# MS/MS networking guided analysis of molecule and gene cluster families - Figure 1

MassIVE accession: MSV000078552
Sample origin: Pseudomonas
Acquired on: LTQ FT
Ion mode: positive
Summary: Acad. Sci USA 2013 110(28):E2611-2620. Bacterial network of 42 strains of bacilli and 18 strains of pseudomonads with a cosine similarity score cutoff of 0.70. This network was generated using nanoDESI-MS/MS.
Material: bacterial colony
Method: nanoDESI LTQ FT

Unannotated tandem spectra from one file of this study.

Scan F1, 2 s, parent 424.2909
134.1425 6
146.0584 7
148.0449 84
149.0385 11
162.1141 9
163.1019 15
185.1780 6
207.2165 7
208.2565 13
218.2698 11
232.2514 53
234.2278 14
246.2081 100
247.2333 22
248.2292 48
264.2421 79
265.3155 15
268.2800 9
270.1791 30
271.2554 7
272.2314 10
286.2940 12
296.2427 11
300.3433 7
304.2769 7
309.2245 8
327.3552 16
330.2938 7
361.1946 6
378.2400 21
379.2523 8
380.3025 29
381.2973 7
396.3915 19
406.3260 70
407.4037 21

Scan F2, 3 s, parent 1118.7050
607.3876 8
637.4348 12
720.3806 100
721.3984 28
818.4572 5
835.4459 8
874.3925 5
877.4287 3
892.4570 6
959.5817 8
987.5999 4
990.5399 13
991.5609 5
1005.5195 63
1006.5558 27
1074.5795 3
1100.6348 12
1101.6287 10
1102.6547 3

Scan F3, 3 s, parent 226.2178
81.0703 4
98.1029 90
99.1258 5
208.1926 100
209.2139 20

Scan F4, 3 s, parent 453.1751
223.0617 20
238.0748 42
244.1154 37
248.2266 30
257.0912 24
262.1462 25
270.2702 25
272.2950 29
286.2526 20
286.9750 32
311.1407 46
314.2940 20
320.8925 23
324.1892 32
337.9388 48
341.3287 20
354.3990 22
362.7861 23
387.2986 35
392.4114 33
395.3473 48
397.1191 33
406.4177 33
407.3904 22
409.1717 36
422.3259 23
424.7100 24
425.3872 73
430.2354 30
431.9255 24
434.2400 93
435.3848 100
436.2625 63
437.3501 22
438.4115 25
441.2712 19

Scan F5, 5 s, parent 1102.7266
478.3517 8
508.3736 5
545.3995 3
591.4540 14
592.4347 4
621.4635 13
704.4200 100
705.4296 28
802.4877 6
819.5431 7
858.4773 4
876.4701 7
877.4624 4
943.6234 11
944.5959 5
956.5261 4
971.4795 4
974.5291 9
975.6533 5
989.5480 62
990.5676 27
1084.5732 11
1085.5383 12

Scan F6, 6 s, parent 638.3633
208.2625 53
244.2630 13
247.2536 12
272.1749 14
316.2627 63
324.2935 37
325.3075 20
326.2987 12
330.3013 15
338.3863 20
378.2852 27
379.2852 19
408.2459 34
409.3882 21
413.4976 14
417.2775 16
418.3596 12
422.3341 49
423.2942 41
424.4282 34
429.3832 40
430.4161 35
460.4427 31
461.3961 13
510.3602 17
523.3295 12
524.4067 14
541.3540 12
592.4557 17
593.4309 14
594.4747 42
595.5559 27
618.8868 13
619.5269 23
620.4052 100
621.3386 46

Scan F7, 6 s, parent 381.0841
156.1805 22
166.0058 11
187.1375 8
195.1414 7
199.1685 13
200.1102 6
215.0909 12
219.0898 13
224.2587 20
231.1898 6
234.8674 7
249.1266 11
252.1506 11
266.1835 8
284.1107 10
290.2717 9
296.8401 7
297.7764 7
310.1809 6
315.2958 7
319.2401 13
320.1283 7
321.0883 10
322.3428 13
324.2086 9
335.3370 9
337.2090 13
338.0432 8
345.3533 7
362.1437 67
363.2387 100
364.2884 13
366.9188 8
371.0681 28
372.0822 25
372.9174 14

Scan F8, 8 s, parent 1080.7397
468.2679 4
482.1222 3
536.3936 4
551.4669 4
556.3005 4
569.3870 7
571.3193 4
595.3060 13
599.3706 6
613.1753 12
651.2328 4
664.3545 10
666.3530 6
682.4941 27
684.3588 10
708.3770 12
726.2831 11
757.0371 4
779.4702 6
780.4115 5
797.3859 100
815.4406 4
836.5448 6
839.3386 11
949.5282 8
950.4818 4
967.5641 35
990.5122 3
1016.3267 4
1035.4071 4
1045.5536 6
1052.6808 6
1061.3611 4
1062.4385 36
1063.3777 34

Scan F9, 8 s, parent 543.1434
296.3369 9
298.2547 9
310.2526 12
341.1475 13
365.1614 13
381.1861 24
395.4059 16
397.1927 10
409.2490 14
410.3298 15
411.3444 16
412.2363 11
413.3483 14
414.2808 10
415.4055 28
423.1900 13
425.3520 11
426.1357 10
428.2598 11
429.2378 18
430.3406 16
431.2566 9
453.2218 10
454.3279 9
477.4259 14
485.7800 9
497.3857 10
498.3743 18
499.2443 10
524.2286 62
525.2942 100
526.2953 39
529.8049 13
532.9061 31
533.6263 13
534.5195 21

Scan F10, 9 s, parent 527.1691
185.0100 5
203.0077 3
305.3389 5
347.1555 85
348.2169 12
365.1682 100
366.1397 13
467.1730 47
468.1969 8
508.1841 6
509.2097 36
510.3068 7

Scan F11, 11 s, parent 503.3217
224.2024 100
225.2224 10
413.0768 5
459.3317 8
467.2949 3
484.2566 23
485.2323 26
486.2746 12
493.5333 6
494.4950 5

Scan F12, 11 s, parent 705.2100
360.1687 14
362.1940 17
363.2142 27
378.2236 9
458.4370 8
489.4536 10
509.3543 10
525.0840 12
526.1495 8
540.4075 11
541.6245 9
543.1116 39
563.3741 10
575.3567 10
584.1567 14
588.3467 11
590.6367 14
591.3923 51
592.4033 22
593.5560 17
615.2810 13
621.4774 27
622.4271 9
645.0865 16
650.2227 9
660.3115 22
661.4332 18
668.2249 15
669.1012 11
676.1461 12
678.2645 12
685.5354 33
686.3879 78
687.3188 100
688.4317 36
689.6368 11

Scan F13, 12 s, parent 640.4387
208.1634 23
226.1973 18
246.1973 21
247.2298 14
298.2190 14
316.2787 19
317.3134 24
324.1350 12
325.2518 18
365.2234 25
379.3494 18
380.2998 9
408.3770 13
409.3793 17
410.3594 10
418.2672 11
422.4692 17
423.3635 30
424.3278 22
425.3525 26
426.4262 9
461.3042 17
508.3054 11
511.2865 17
524.2930 11
525.3312 11
527.2278 10
593.4099 13
595.3887 27
596.2847 16
597.4167 11
611.4415 10
621.3480 100
622.3455 56
623.3204 26
630.9419 10

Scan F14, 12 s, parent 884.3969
528.2821 22
529.4644 4
572.1699 7
586.2368 70
650.4224 3
667.2823 4
668.4302 5
669.4379 6
675.6549 3
709.2336 4
737.1029 5
739.0110 5
754.2295 6
755.3480 5
777.7552 4
784.3632 5
839.7211 10
840.3473 100
841.3530 18
855.5492 5
864.6655 8
865.4059 15
866.4227 29
867.5173 7
874.1063 4

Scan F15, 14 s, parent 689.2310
347.1720 41
348.1826 5
365.0339 26
366.1177 3
467.2482 8
509.1490 85
510.2886 12
527.1953 100
528.3246 18
547.4998 17
548.5822 7
569.3067 6
629.2609 52
630.2036 17
670.4470 8
671.2315 19
672.2166 7

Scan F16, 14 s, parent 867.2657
478.7100 4
525.1819 12
543.2274 11
582.5715 4
585.2963 4
633.7739 8
638.4426 4
644.9757 5
650.3047 7
658.5366 7
687.2167 26
688.2037 4
702.8936 4
705.1730 38
706.3113 5
734.3705 5
737.4259 13
738.9423 6
746.9951 7
748.2682 4
750.5150 5
767.5997 4
768.8193 8
795.3923 5
807.1991 100
808.1428 28
818.6405 6
821.5469 5
822.4641 11
823.4686 6
838.8687 5
840.0911 4
847.4891 17
848.3987 38
849.4969 29
850.4885 14

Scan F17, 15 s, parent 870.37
437.4081 4
470.1776 4
527.1464 14
528.2504 27
544.9905 5
572.1875 4
573.1360 3
609.3778 3
625.6233 5
637.5415 4
655.4638 4
661.4266 4
662.6879 4
665.0658 4
672.9458 4
689.1503 4
699.2063 4
707.1914 10
708.1808 7
740.5195 8
741.3101 10
751.5208 5
755.4214 5
771.4030 4
784.2151 10
809.3038 19
810.3241 7
826.1395 100
827.3988 13
839.0338 4
840.7177 4
841.6003 6
850.7593 13
851.4696 36
852.3274 12
853.2550 11

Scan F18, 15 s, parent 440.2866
224.1601 24
225.2711 3
246.1918 5
284.1979 5
312.1808 100
313.1922 16
376.3386 3
378.3710 6
413.4479 4
421.2765 5
422.3382 29
423.3135 15

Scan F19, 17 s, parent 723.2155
380.3212 22
381.2308 92
407.2242 9
524.0070 12
527.3196 11
551.8048 25
552.4808 12
558.2507 9
559.2891 9
560.2404 10
591.4536 12
593.4365 10
594.4319 22
595.3655 11
603.4596 10
605.4102 9
606.4396 10
607.3131 18
608.3505 21
609.4014 34
610.3475 8
633.4106 10
639.4918 22
662.2976 15
678.3154 21
679.3712 27
680.4021 14
687.4144 19
688.3845 10
692.3125 10
700.1713 8
704.3181 62
705.3375 100
706.3251 55
707.1868 25
713.7709 12

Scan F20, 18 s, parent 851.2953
347.1393 18
365.1760 7
467.1515 7
509.2528 58
510.2553 6
527.1942 58
528.2957 7
629.2423 8
671.2184 61
672.1902 10
689.2574 100
690.2239 14
731.2514 11
791.2582 92
792.2209 15
832.4331 4
833.2671 14
834.2462 3

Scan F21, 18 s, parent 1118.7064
607.2797 9
608.3574 7
637.4296 9
638.4266 10
639.4345 3
720.4475 88
721.4587 100
722.4351 37
723.4528 6
818.4462 6
819.3872 6
835.4467 5
836.5222 9
875.4801 4
893.4822 5
894.5233 4
959.5050 3
960.5295 11
961.5654 6
973.5355 5
988.5435 5
990.5696 7
991.5448 17
992.5259 6
1005.5013 22
1006.5741 75
1007.5299 31
1008.5555 8
1075.6116 5
1100.5872 4
1101.5939 19
1102.5750 15
1103.6190 5

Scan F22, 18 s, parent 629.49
208.1860 11
315.3207 4
413.4798 21
414.4808 5
422.3007 100
423.3139 12
503.5293 4
532.4927 39
533.4761 14
585.3066 4
586.4160 6
610.3185 7
611.3314 12
612.3358 7

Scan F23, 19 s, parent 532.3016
190.0640 7
206.1976 8
224.2759 14
304.1217 4
351.1118 5
352.1290 4
360.4169 6
365.2820 5
370.1787 5
381.2054 5
385.2422 5
397.2730 4
399.2676 6
401.2557 8
411.3041 5
414.6661 17
415.2832 100
416.2862 9
417.2043 5
418.2736 10
419.1499 5
427.3732 6
428.3456 5
456.0649 5
469.3727 5
487.3028 8
488.3021 7
489.4748 5
495.5183 7
496.4236 5
513.1934 37
514.2435 41
515.3502 23
516.3098 5
522.1032 8
523.1633 8

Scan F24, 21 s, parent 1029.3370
686.9136 4
705.1486 17
849.2321 12
867.2096 40
868.2864 4
909.2750 7
969.2457 100
970.1874 16
1010.4923 5
1011.3484 11

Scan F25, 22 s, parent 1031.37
527.2772 16
688.2100 4
705.2031 8
706.1328 14
707.2659 4
850.2354 10
851.3127 4
867.2269 8
868.2832 25
869.3406 11
910.2474 7
911.1335 4
918.5789 7
941.4276 3
969.0736 6
970.2571 100
971.3068 35
972.3527 12
1012.3673 10
1013.2144 13

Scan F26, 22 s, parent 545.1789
208.1615 20
224.1910 13
225.1846 10
227.2812 9
286.1938 10
301.1644 9
317.2434 9
360.2889 10
365.2652 33
381.3347 11
383.4078 10
397.1427 18
398.1665 15
411.4511 12
413.2680 14
415.1841 13
416.1934 13
417.3885 11
425.3072 12
428.4773 11
431.1952 14
434.1462 13
447.3792 10
454.3105 12
455.1913 20
456.2927 12
470.1529 11
500.2359 13
501.4510 17
509.3110 13
526.2838 100
527.3270 90
528.2855 55
534.8630 16
535.7118 9
536.6875 16

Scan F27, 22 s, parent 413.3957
178.2052 100
179.2042 11
206.2019 56
208.2168 65
232.2812 6
234.2873 4
244.2445 8
245.1684 5
246.2608 6
262.2606 9
282.2230 8
284.2173 5
286.3165 6
287.2528 5
298.2047 6
299.2536 7
300.2239 4
301.2017 8
310.0584 7
316.3894 12
324.2530 5
330.3976 7
335.2094 6
353.2200 4
357.0639 5
364.1342 27
368.3607 4
370.4301 39
384.4450 24
385.4225 8
391.7716 32
394.4261 12
395.2828 22
396.3294 28
397.3413 6
404.4336 5

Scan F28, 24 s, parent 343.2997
118.0534 100
147.1222 4
169.2001 7
175.1842 7
183.2382 29
195.0764 3
197.1282 10
211.0797 61
212.0967 13
213.1573 8
215.1737 6
224.2065 5
225.2476 4
226.1903 6
227.1481 6
228.1158 9
229.1911 16
230.2507 8
231.1781 6
232.9812 9
245.2648 19
246.2237 6
247.1859 9
254.1902 7
268.1942 6
272.2696 6
283.2474 6
284.2418 8
286.2652 5
297.2542 6
298.3484 6
307.2316 4
324.2471 17
325.1834 34
326.1547 35
327.1341 7

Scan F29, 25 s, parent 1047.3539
542.1059 9
543.2434 11
552.0327 10
585.3856 9
718.6318 9
723.5771 8
761.3742 9
786.5386 11
796.5881 8
825.5640 8
830.9409 11
833.8308 9
838.5612 10
839.4965 11
867.1309 9
883.3245 9
884.5410 16
901.8796 9
915.1963 8
916.9736 9
918.5270 10
926.3615 18
931.7570 12
941.5734 9
949.3071 11
984.5483 18
985.8177 12
1002.2284 29
1003.3796 8
1010.3406 11
1011.5087 9
1015.6537 10
1025.0175 10
1028.4884 100
1029.4117 40
1030.2521 11

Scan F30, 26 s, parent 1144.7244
607.4393 14
637.3646 14
663.3785 3
705.4839 4
720.4338 95
721.3913 11
817.4484 4
818.3951 8
835.3702 10
872.4327 3
900.4335 7
918.4659 8
948.5299 4
972.3824 5
985.5560 11
990.4756 18
1013.5405 6
1014.5743 3
1031.4747 100
1032.6146 14
1100.5488 6
1125.4506 9
1126.5634 20
1127.5863 11

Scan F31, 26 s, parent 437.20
299.2972 3
364.4179 18
386.3900 6
413.9372 100
414.7556 12
415.4936 3

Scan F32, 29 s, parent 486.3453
208.1886 100
224.1903 34
225.2424 6
298.2076 4
338.2934 4
355.2040 4
356.2266 5
365.0865 4
372.2391 4
387.0924 4
397.2740 13
427.1673 3
441.2840 10
442.2531 5
443.4082 3
467.2612 18
468.2408 19
469.1952 22
470.2165 5

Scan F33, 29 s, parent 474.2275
208.1747 40
209.2054 8
211.1209 13
224.2466 32
225.2325 10
227.1409 9
244.2606 10
245.2344 20
247.1512 8
248.1714 15
257.2950 10
261.1595 9
263.1616 11
326.1564 15
327.2338 15
328.1501 10
341.2999 10
342.2309 11
343.2357 11
346.2690 20
357.3994 13
358.2549 13
359.2258 15
360.1821 20
399.3342 10
429.3279 25
430.3318 13
431.3407 12
437.3161 11
438.2733 13
439.3058 9
455.3310 87
456.3498 100
457.2844 30
464.3014 10
465.0800 12

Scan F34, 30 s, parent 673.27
347.1575 6
348.2884 7
464.3573 7
508.2465 6
509.2383 13
510.1934 28
511.3816 14
526.1174 13
527.5249 8
539.2753 8
540.3542 7
543.3459 16
544.3092 12
545.3391 11
552.2651 10
553.3242 10
556.3355 7
557.2100 13
558.2496 12
559.2222 17
560.3566 10
583.3458 7
612.4732 10
627.6031 8
628.3965 18
629.2959 17
636.3373 10
637.4386 12
642.1521 8
645.5311 18
646.5580 9
654.2407 100
655.2566 72
656.2976 30
657.3699 7
663.5081 7

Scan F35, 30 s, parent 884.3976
528.2448 11
529.2285 10
586.2992 12
587.3163 9
588.4057 3
840.2672 23
841.3365 100
842.4177 12
867.4022 4

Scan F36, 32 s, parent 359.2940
130.1281 5
147.0908 6
148.1245 5
174.9704 7
183.1859 53
199.2121 4
204.2130 5
208.1756 51
211.0830 100
212.0634 8
213.1662 4
224.2107 7
227.1723 20
241.2042 4
243.1593 7
245.1898 58
246.1652 5
247.1818 4
261.2532 9
263.2225 33
269.1921 5
270.3394 5
284.2178 8
296.2976 4
298.0876 5
299.1072 4
313.1757 6
314.3033 7
323.0691 7
324.1324 5
340.2497 38
341.2079 26
342.2632 22
343.1125 5
349.1685 13
349.9339 16

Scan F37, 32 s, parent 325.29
118.1141 100
126.0411 6
156.1292 8
166.1647 8
195.1287 20
196.1050 16
198.1403 8
208.1810 7
209.0663 11
211.1603 21
212.1562 7
213.0793 11
226.2787 7
227.1640 12
229.2190 89
235.2522 8
236.1546 9
251.1752 9
257.1395 7
260.1716 8
261.9694 8
264.1699 10
266.9631 10
278.2534 10
279.1202 13
280.2575 20
282.2557 8
289.0559 7
290.1874 8
296.0659 11
297.1841 7
306.1752 59
307.1431 66
308.1594 49
309.1621 12
316.7328 22

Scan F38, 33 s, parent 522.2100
293.2968 7
341.1470 7
350.2141 34
359.4191 7
365.8054 8
374.2480 6
375.2189 8
376.2336 8
389.2766 9
391.3267 7
393.1985 9
401.4104 8
405.3190 7
406.2997 15
407.2678 20
408.2485 7
409.2653 8
410.0829 15
418.1997 9
423.4052 9
447.3467 7
460.4018 8
463.2434 8
467.4649 7
477.2821 11
478.2963 20
485.2276 14
486.3632 11
487.2655 7
488.5373 6
503.2870 84
504.1880 100
505.2368 31
506.2332 8
512.0516 26
513.0778 22

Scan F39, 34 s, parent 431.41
203.2219 3
208.2463 100
209.2505 16
260.1516 4
298.2136 4
299.1118 5
303.3134 32
304.2382 4
317.3297 4
388.4166 3
412.2955 17
413.3839 48
414.3132 15
415.2994 4
422.0595 5
423.0422 4

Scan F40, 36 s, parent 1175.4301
509.1910 16
527.2798 9
629.2783 5
671.2538 27
672.3114 4
689.2963 30
690.2839 4
791.2903 6
833.2695 34
834.3329 4
851.3127 57
852.3489 9
953.2179 7
995.2323 44
996.2489 8
1013.2538 69
1014.3594 17
1055.3356 47
1056.3212 10
1115.2465 100
1116.3600 22
1157.2037 12
1158.3367 3
